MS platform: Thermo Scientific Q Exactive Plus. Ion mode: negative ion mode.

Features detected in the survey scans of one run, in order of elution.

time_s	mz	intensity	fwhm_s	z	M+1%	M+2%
746	541.376	8.0e4	18	-	-	-
746	505.318	7.1e4	7	-	-	-
747	523.238	5.8e5	4	1	26	-
747	513.290	4.0e5	6	1	30	-
747	631.343	4.0e5	3	1	34	-
747	815.265	3.7e5	3	-	-	-
747	859.317	3.2e5	3	-	-	-
747	903.346	2.7e5	3	-	-	-
747	947.357	2.5e5	3	-	-	-
747	651.136	1.6e5	3	-	-	-
747	783.237	9.7e4	3	-	-	-
747	827.265	8.1e4	3	-	-	-
747	871.317	7.4e4	4	-	-	-
747	507.279	6.9e5	4	1	28	-
747	407.281	6.1e5	4	1	26	-
747	457.296	2.2e5	2	-	-	-
747	191.108	2.1e5	4	-	-	-
747	373.164	2.0e5	3	-	-	-
747	379.249	1.0e5	22	1	30	-
748	465.322	4.1e5	4	1	31	-
748	507.333	2.0e5	9	1	35	-
748	189.858	1.3e5	5	-	-	-
748	233.104	1.2e5	4	-	-	-
748	502.113	9.2e4	2	-	-	-
748	349.202	7.9e4	3	-	-	-
748	210.077	7.1e4	3	-	-	-
749	311.223	7.2e5	3	1	20	-
749	513.326	6.7e5	6	1	33	-
749	481.264	3.1e5	4	1	25	-
749	487.238	1.4e5	2	-	-	-
749	507.369	8.3e4	3	-	-	-
749	385.203	7.7e4	2	-	-	-
749	535.274	7.5e4	5	-	-	-
750	511.328	4.9e5	17	1	31	-
750	481.318	4.0e5	3	1	31	-
750	441.286	2.7e5	6	1	25	-
750	521.295	8.4e4	3	-	-	-
750	463.343	7.1e4	5	-	-	-
751	313.239	2.9e5	3	-	-	-
751	395.244	2.5e5	3	1	22	-
